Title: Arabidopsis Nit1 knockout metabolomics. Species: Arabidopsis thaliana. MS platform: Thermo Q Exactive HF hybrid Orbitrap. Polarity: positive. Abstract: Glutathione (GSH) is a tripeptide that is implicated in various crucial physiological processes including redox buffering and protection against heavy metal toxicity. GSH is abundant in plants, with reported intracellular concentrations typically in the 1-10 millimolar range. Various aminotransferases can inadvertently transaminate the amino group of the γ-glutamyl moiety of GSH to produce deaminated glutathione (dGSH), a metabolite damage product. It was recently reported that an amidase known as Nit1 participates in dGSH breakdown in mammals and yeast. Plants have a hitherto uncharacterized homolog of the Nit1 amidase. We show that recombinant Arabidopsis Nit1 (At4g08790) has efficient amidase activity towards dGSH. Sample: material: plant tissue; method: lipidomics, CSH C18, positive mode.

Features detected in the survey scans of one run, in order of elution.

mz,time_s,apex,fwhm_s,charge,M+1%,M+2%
141.0005,229,3.4e6,6,1,8,-
782.4978,229,1.3e6,3,1,45,-
214.0803,229,1.1e6,23,-,-,-
232.1198,229,1.1e6,55,-,-,-
160.0230,229,5.1e5,18,-,-,-
774.5054,229,4.7e6,2,1,40,-
441.2979,229,3.2e6,3,1,29,-
715.4324,229,1.0e6,3,1,46,-
770.5332,229,6.2e5,4,1,55,-
710.4770,230,4.8e6,4,1,44,11
464.3740,230,3.3e6,5,1,29,-
597.4135,230,1.5e6,2,1,32,-
395.3676,230,1.2e6,2,1,40,-
131.1625,230,1.1e6,7,-,-,-
884.5563,230,8.1e5,2,1,68,-
188.1275,230,8.1e5,3,-,-,-
188.1328,230,5.4e5,2,-,-,-
592.4580,230,1.8e6,3,1,38,-
804.5401,230,8.3e5,3,1,44,-
949.5302,230,6.5e5,2,1,52,-
494.3845,230,5.8e5,2,-,-,-
588.4703,231,2.0e6,2,1,22,-
956.6320,231,8.8e5,2,1,48,-
816.5769,231,8.5e5,2,1,42,-
832.5247,231,6.7e5,2,-,-,-
840.5370,231,5.7e5,3,-,-,-
493.4408,231,5.0e5,3,1,41,-
528.4266,231,5.0e5,3,-,-,-
826.5969,231,1.8e6,2,-,-,-
798.5665,231,7.1e5,2,-,-,-
830.5549,231,6.2e5,2,-,-,-
791.5409,232,3.6e6,3,-,-,-
790.5569,232,5.9e5,2,-,-,-
337.2740,232,2.7e6,2,-,-,-
233.1901,232,2.4e6,2,-,-,-
739.3827,232,2.0e6,2,-,-,-
333.2427,232,1.7e6,3,-,-,-
146.6109,232,1.6e6,3,-,-,-
309.2426,232,1.5e6,2,-,-,-
353.2688,232,1.5e6,2,-,-,-
834.6124,232,1.5e6,3,-,-,-
305.2112,232,1.4e6,2,-,-,-
469.2802,232,1.3e6,2,-,-,-
515.3737,232,1.0e6,2,-,-,-
129.0698,232,6.8e5,2,-,-,-
146.3600,233,3.8e6,3,-,-,-
146.3637,233,2.8e6,3,-,-,-
602.4773,233,2.1e6,4,-,-,-
489.3577,233,1.5e6,2,-,-,-
146.6143,233,1.1e6,3,-,-,-
261.2214,233,7.0e5,3,-,-,-
191.8816,233,5.1e5,2,-,-,-
729.4930,233,4.0e6,3,1,59,-
304.2116,233,2.2e6,2,-,-,-
764.9070,233,2.2e6,2,-,-,-
475.3422,233,1.4e6,3,-,-,-
215.1795,234,1.4e6,2,-,-,-
215.0876,235,1.2e6,5,-,-,-
184.0735,235,3.9e6,2,-,-,-
778.9326,235,1.2e6,2,-,-,-
596.4765,237,1.7e6,3,-,-,-
238.9002,237,5.5e6,3,-,-,-
710.4768,237,3.5e6,4,1,30,-
238.9079,237,3.3e6,3,-,-,-
775.5368,237,2.2e6,3,-,-,-
982.6465,237,1.9e6,3,1,56,-
664.4931,237,1.2e6,1,-,-,-
153.3680,237,1.1e6,2,-,-,-
937.5895,237,9.5e5,2,-,-,-
757.5259,237,8.5e5,2,-,-,-
153.3716,237,7.8e5,2,-,-,-
822.5660,238,2.8e6,3,1,41,-
568.4279,238,8.2e5,2,-,-,-
411.7861,238,1.6e6,3,2,57,-
413.8016,238,1.5e6,3,-,-,-
141.0005,238,3.9e6,22,-,-,-
217.0889,238,9.8e5,5,-,-,-
236.0742,238,7.5e5,19,-,-,-
159.0305,238,7.5e5,3,-,-,-
338.3422,238,6.0e5,2,-,-,-
752.5319,239,4.7e6,2,1,47,12
208.6314,239,1.8e6,2,-,-,-
445.3680,239,1.4e6,2,-,-,-
591.4990,239,1.4e6,2,1,35,-
792.5259,239,1.1e6,2,-,-,-
208.6376,239,1.0e6,3,-,-,-
208.8822,239,8.1e5,2,-,-,-
646.5049,239,7.2e5,2,-,-,-
467.3528,239,6.5e5,2,-,-,-
359.3161,239,6.0e5,2,-,-,-
852.6092,239,5.5e5,5,-,-,-
208.8882,239,5.1e5,2,-,-,-
142.8654,239,2.9e6,3,-,-,-
190.1303,239,2.7e6,3,-,-,-
142.8690,239,1.9e6,3,-,-,-
465.2619,239,1.2e6,2,-,-,-
415.2250,239,1.1e6,3,-,-,-
185.8683,239,8.8e5,3,-,-,-
830.5931,239,8.5e5,4,-,-,-
143.1198,239,8.0e5,2,-,-,-
447.2511,239,5.2e5,3,-,-,-
190.1248,240,3.9e6,3,2,12,-
190.3755,240,1.8e6,3,-,-,-
190.3811,240,1.1e6,3,-,-,-
143.1163,240,1.1e6,3,-,-,-
725.4771,240,7.8e5,2,-,-,-
185.8735,240,6.6e5,3,-,-,-
787.5234,240,1.4e6,4,-,-,-
765.4717,240,3.2e6,5,1,45,17
311.2588,240,1.1e6,2,-,-,-
714.5157,241,1.0e6,2,-,-,-
429.3734,241,9.8e5,2,-,-,-
143.3693,241,6.0e5,2,-,-,-
143.3727,241,5.1e5,2,-,-,-
772.5493,242,3.6e6,2,1,42,-
366.3735,242,3.5e6,2,1,23,-
764.0178,242,3.3e6,2,1,33,-
341.3056,242,2.0e6,4,-,-,-
184.1197,242,1.4e6,2,-,-,-
433.3316,242,1.3e6,6,1,35,-
537.4158,242,1.3e6,4,1,37,-
808.5502,242,1.0e6,7,-,-,-
184.1249,242,9.3e5,2,-,-,-
212.6325,242,7.0e5,2,-,-,-
611.4686,242,6.0e5,3,-,-,-
1079.5972,242,5.9e5,2,-,-,-
184.3706,242,5.6e5,2,-,-,-
212.6385,242,5.4e5,3,-,-,-
392.7784,242,5.3e6,3,2,37,-
942.6158,242,3.4e6,2,1,56,17
750.5072,242,1.8e6,3,1,42,-
806.5382,243,9.1e5,2,-,-,-
280.1627,243,5.3e6,16,1,11,-
876.5611,243,4.2e6,2,1,51,22
599.5041,243,3.5e6,3,1,41,12
392.2881,243,2.0e6,16,-,-,-
855.5008,243,1.9e6,3,1,47,-
859.5348,243,1.4e6,3,-,-,-
947.5715,243,1.2e6,2,1,65,-
131.1625,243,1.2e6,7,-,-,-
802.5967,243,9.7e5,2,1,48,-
824.5408,243,8.4e5,3,1,44,-
206.0896,243,6.4e5,12,-,-,-
774.5618,243,6.2e5,4,-,-,-
338.3422,243,5.6e5,8,-,-,-
182.1276,243,5.5e5,2,-,-,-
907.5223,243,5.1e5,3,1,73,-
854.6276,243,5.0e5,2,1,73,-
228.1052,243,5.2e5,11,-,-,-
904.6006,244,4.6e6,3,1,46,-
214.0778,244,1.3e6,17,-,-,-
214.0802,244,1.4e6,9,-,-,-
599.4684,244,1.0e6,3,1,44,-
783.5030,245,5.4e6,3,1,50,18
909.5561,245,5.1e6,2,1,52,17
769.4872,245,4.1e6,6,1,45,-
160.0759,245,2.5e6,3,1,13,-
820.5529,245,2.2e6,6,1,55,-
410.7785,245,1.1e6,3,2,36,-
214.1014,245,1.0e6,10,-,-,-
806.5802,245,6.7e5,3,1,52,-
959.5713,245,2.3e6,6,1,56,21
780.4803,245,1.8e6,3,1,44,12
622.4451,245,7.4e5,2,-,-,-
816.5763,245,6.8e5,3,1,30,-
757.4873,245,8.2e5,3,-,-,-
325.2208,245,5.3e5,8,-,-,-
561.4521,246,3.0e6,3,1,38,-
768.5638,246,2.7e6,3,1,42,13
236.1678,246,1.6e6,16,1,11,-
722.5344,246,1.3e6,3,1,52,10
752.5318,246,1.2e6,3,1,53,-
597.4886,246,1.1e6,7,1,41,-
726.5078,246,9.1e5,2,1,44,-
800.5804,246,7.0e5,3,1,46,-
774.5064,246,6.9e5,3,1,52,-
761.4616,246,6.7e5,3,-,-,-
427.3940,246,6.4e5,3,1,39,-
798.5658,246,6.2e5,3,1,44,-
311.2584,246,6.0e5,3,-,-,-
832.5709,246,5.7e5,3,-,-,-
748.5498,246,5.2e5,3,1,52,-
300.1449,246,9.3e5,12,-,-,-
478.3898,246,5.3e5,9,-,-,-
194.1542,247,1.7e6,18,1,18,-
163.1330,247,1.6e6,12,-,-,-
695.4652,247,1.4e6,5,1,46,-
350.2545,247,5.3e5,10,-,-,-
403.7705,247,4.7e6,2,2,45,-
806.5334,247,4.4e6,3,1,50,-
776.5205,247,3.6e6,3,1,45,-
324.2172,247,3.0e6,9,-,-,-
717.4478,247,2.1e6,3,1,43,11
199.1888,247,1.9e6,18,1,8,-
795.5030,247,1.7e6,3,1,38,-
301.1411,247,1.7e6,5,1,21,-
436.3426,247,8.5e5,7,1,30,-
772.5499,247,7.9e5,3,1,39,-
561.4881,247,7.1e5,3,1,35,-
200.0739,247,6.6e5,11,-,-,-
